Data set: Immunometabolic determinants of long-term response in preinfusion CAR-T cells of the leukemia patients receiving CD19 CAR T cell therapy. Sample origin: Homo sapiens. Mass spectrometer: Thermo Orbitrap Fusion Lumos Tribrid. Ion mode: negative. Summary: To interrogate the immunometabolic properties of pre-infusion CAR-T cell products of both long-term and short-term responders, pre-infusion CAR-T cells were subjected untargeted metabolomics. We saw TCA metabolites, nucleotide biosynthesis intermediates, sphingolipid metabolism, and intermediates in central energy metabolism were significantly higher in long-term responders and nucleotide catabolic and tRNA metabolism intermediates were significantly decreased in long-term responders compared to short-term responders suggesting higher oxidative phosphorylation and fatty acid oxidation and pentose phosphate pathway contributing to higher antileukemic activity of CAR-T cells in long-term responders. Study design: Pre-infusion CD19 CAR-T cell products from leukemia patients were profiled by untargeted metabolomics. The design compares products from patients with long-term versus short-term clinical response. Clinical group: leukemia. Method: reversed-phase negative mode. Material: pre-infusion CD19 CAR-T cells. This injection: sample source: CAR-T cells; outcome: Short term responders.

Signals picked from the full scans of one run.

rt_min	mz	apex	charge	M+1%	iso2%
10.44	232.9852	7.2e4	-	-	-
10.44	647.0522	6.8e4	-	-	-
10.44	389.0237	6.2e4	-	-	-
10.44	277.1449	6.2e4	-	-	-
10.44	559.0417	6.0e4	-	-	-
10.44	377.0235	5.8e4	-	-	-
10.44	307.0195	5.6e4	-	-	-
10.44	605.0058	5.4e4	-	-	-
10.44	454.9778	5.3e4	-	-	-
10.44	317.0237	4.8e4	-	-	-
10.49	116.9332	6.9e4	-	-	-
10.49	116.9326	5.4e4	-	-	-
10.50	202.4729	3.3e5	-	-	-
10.50	205.0089	8.0e4	-	-	-
10.50	116.9325	7.6e4	-	-	-
10.50	245.0041	7.5e4	-	-	-
10.50	599.0363	7.4e4	-	-	-
10.50	185.0034	6.5e4	-	-	-
10.50	198.9842	5.0e4	-	-	-
10.50	248.9607	4.8e4	-	-	-
10.50	171.0080	4.6e4	-	-	-
10.50	559.0026	6.7e4	-	-	-
10.50	191.1079	6.4e4	-	-	-
10.50	627.0300	5.2e4	-	-	-
10.50	665.0429	4.5e4	-	-	-
10.51	202.0315	8.5e4	-	-	-
10.51	134.9220	8.0e4	-	-	-
10.52	217.8547	5.5e4	-	-	-
10.53	202.1025	3.2e5	-	-	-
10.53	257.9393	4.7e4	-	-	-
10.54	202.0455	1.8e5	-	-	-
10.54	477.0375	4.5e4	-	-	-
10.56	355.1589	6.3e4	-	-	-
10.57	201.6827	2.9e5	-	-	-
10.57	202.1122	1.3e5	-	-	-
10.57	589.0323	7.7e4	-	-	-
10.57	137.8922	7.5e4	-	-	-
10.57	202.9917	7.1e4	-	-	-
10.57	508.9873	6.1e4	-	-	-
10.57	498.9839	5.9e4	-	-	-
10.57	683.0337	5.9e4	-	-	-
10.57	131.0352	5.9e4	-	-	-
10.57	196.0256	5.9e4	-	-	-
10.57	277.0106	5.8e4	-	-	-
10.57	201.0003	5.7e4	-	-	-
10.57	431.0329	5.6e4	-	-	-
10.57	443.0339	5.4e4	-	-	-
10.57	515.0527	5.4e4	-	-	-
10.57	271.0200	4.8e4	-	-	-
10.58	160.9360	5.1e4	-	-	-
10.58	370.9785	5.1e4	-	-	-
10.59	202.1058	2.7e5	-	-	-
10.59	102.9322	1.8e5	-	-	-
10.59	128.9288	1.6e5	-	-	-
10.59	146.9221	1.5e5	-	-	-
10.59	117.9193	1.4e5	-	-	-
10.59	201.9994	1.2e5	-	-	-
10.59	421.0299	5.5e4	-	-	-
10.59	129.0197	4.5e4	-	-	-
10.60	130.9292	1.2e5	-	-	-
10.61	200.8606	1.5e5	-	-	-
10.62	343.0205	4.8e4	-	-	-
10.64	411.0272	7.0e4	-	-	-
10.64	219.0055	4.7e4	-	-	-
10.64	569.0243	1.9e5	-	-	-
10.64	461.0059	1.4e5	-	-	-
10.64	547.4050	1.4e5	-	-	-
10.64	434.9903	1.3e5	-	-	-
10.64	747.5676	1.2e5	-	-	-
10.64	376.9868	1.2e5	-	-	-
10.64	897.5997	1.0e5	1	69	-
10.64	808.2862	9.9e4	-	-	-
10.64	693.0375	7.8e4	-	-	-
10.64	615.0468	7.5e4	-	-	-
10.64	236.9964	7.4e4	-	-	-
10.64	573.0198	6.9e4	-	-	-
10.64	675.0475	6.8e4	-	-	-
10.64	599.0360	6.3e4	-	-	-
10.64	669.0182	6.2e4	-	-	-
10.64	627.0302	6.2e4	-	-	-
10.64	697.0480	6.1e4	-	-	-
10.64	173.0036	6.0e4	-	-	-
10.64	319.0201	5.8e4	-	-	-
10.64	599.0151	5.5e4	-	-	-
10.64	462.9844	5.4e4	-	-	-
10.64	647.0529	5.2e4	-	-	-
10.64	258.9818	5.0e4	-	-	-
10.65	305.0236	1.1e5	-	-	-
10.65	204.9882	7.2e4	-	-	-
10.65	541.0315	7.0e4	-	-	-
10.65	851.5951	7.0e4	-	-	-
10.65	609.0185	6.9e4	-	-	-
10.65	282.9820	6.7e4	-	-	-
10.65	711.0279	6.5e4	-	-	-
10.65	657.0198	6.2e4	-	-	-
10.65	266.9890	5.3e4	-	-	-
10.65	483.0277	5.0e4	-	-	-
10.65	513.0371	5.0e4	-	-	-
10.65	270.9817	5.0e4	-	-	-
10.67	595.0022	4.8e4	-	-	-
10.68	402.9841	9.0e4	-	-	-
10.68	260.9977	6.1e4	-	-	-
10.68	597.0562	4.8e4	-	-	-
10.70	292.9864	4.6e4	-	-	-
10.72	202.4759	3.1e5	-	-	-
10.72	808.3131	2.3e5	-	-	-
10.72	202.0395	2.2e5	-	-	-
10.72	601.0308	1.5e5	-	-	-
10.72	387.0269	1.1e5	-	-	-
10.72	643.0413	9.3e4	-	-	-
10.72	607.0229	9.1e4	-	-	-
10.72	521.0249	7.3e4	-	-	-
10.72	561.0187	6.9e4	-	-	-
10.72	543.0286	6.8e4	-	-	-
10.72	254.9875	6.6e4	-	-	-
10.72	369.0365	6.2e4	-	-	-
10.72	306.9833	5.2e4	-	-	-
10.73	629.0251	1.2e5	-	-	-
10.73	711.0281	7.3e4	-	-	-
10.73	253.0105	6.0e4	-	-	-
10.73	725.0440	5.4e4	-	-	-
10.73	285.0173	5.0e4	-	-	-
10.73	477.0374	4.7e4	-	-	-
10.73	370.9786	4.7e4	-	-	-
10.73	334.9776	4.6e4	-	-	-
10.75	368.9799	7.1e4	-	-	-
10.76	144.9921	1.6e5	-	-	-
10.76	665.0424	7.4e4	-	-	-
10.76	647.0530	5.0e4	-	-	-
10.76	356.9806	4.5e4	-	-	-
10.77	201.6833	2.6e5	-	-	-
10.77	116.9333	5.3e4	-	-	-
10.82	201.3518	1.8e5	-	-	-
10.82	599.0364	5.7e4	-	-	-
10.85	312.8367	1.2e5	-	-	-
10.85	689.0269	7.1e4	-	-	-
10.85	665.0426	6.8e4	-	-	-
10.85	531.0284	6.0e4	-	-	-
10.85	695.0177	5.7e4	-	-	-
10.85	297.1533	5.2e4	-	-	-
10.85	224.9963	5.1e4	-	-	-
10.85	513.0369	4.9e4	-	-	-
10.85	623.0168	4.8e4	-	-	-
10.85	555.0295	4.8e4	-	-	-
10.85	609.0191	4.7e4	-	-	-
10.85	579.0087	4.6e4	-	-	-
10.86	201.6826	2.7e5	-	-	-
10.88	201.9989	1.3e5	-	-	-
10.88	675.0478	6.1e4	-	-	-
10.90	132.9005	6.2e4	-	-	-
10.91	135.8951	1.3e5	-	-	-
10.91	137.8922	5.1e4	-	-	-
10.92	118.9245	1.6e5	-	-	-
10.92	248.9607	4.6e4	-	-	-
10.92	116.9330	4.5e4	-	-	-
10.94	191.1079	4.5e4	-	-	-
10.97	202.0553	2.4e5	-	-	-
10.97	533.0251	4.5e4	-	-	-
10.99	194.9068	2.3e5	-	-	-
10.99	597.0190	1.9e5	-	-	-
10.99	679.0217	1.1e5	-	-	-
10.99	667.0235	9.7e4	-	-	-
10.99	559.0030	7.8e4	-	-	-
10.99	202.1219	7.5e4	-	-	-
10.99	657.0204	7.5e4	-	-	-
10.99	394.9783	6.4e4	-	-	-
10.99	543.0290	6.2e4	-	-	-
10.99	649.0335	6.1e4	-	-	-
10.99	581.0266	5.7e4	-	-	-
10.99	663.0107	5.7e4	-	-	-
10.99	584.9988	5.5e4	-	-	-
10.99	552.9927	5.3e4	-	-	-
10.99	116.9332	4.9e4	-	-	-
10.99	327.1807	4.7e4	-	-	-
10.99	356.9807	4.5e4	-	-	-
11.00	651.0272	1.2e5	-	-	-
11.00	617.0256	8.9e4	-	-	-
11.00	595.0233	8.7e4	-	-	-
11.00	625.0130	6.2e4	-	-	-
11.00	627.0302	6.1e4	-	-	-
11.00	244.9851	5.8e4	-	-	-
11.00	609.0187	5.8e4	-	-	-
11.00	542.9905	5.3e4	-	-	-
11.00	697.0476	4.9e4	-	-	-
11.00	454.9779	4.9e4	-	-	-
11.00	598.9959	4.8e4	-	-	-
11.00	675.0474	4.6e4	-	-	-
11.01	202.1025	2.6e5	-	-	-
11.01	202.0506	1.5e5	-	-	-
11.01	178.2927	1.1e5	-	-	-
11.07	202.1124	1.9e5	-	-	-
11.07	639.0299	4.7e4	-	-	-
11.08	579.0091	4.8e4	-	-	-
11.09	619.0211	1.2e5	-	-	-
11.09	392.9809	9.0e4	-	-	-
11.09	593.0065	7.3e4	-	-	-
11.09	204.9881	5.6e4	-	-	-
11.09	290.9883	5.1e4	-	-	-
11.09	435.0273	4.6e4	-	-	-
11.10	201.0718	1.4e5	-	-	-
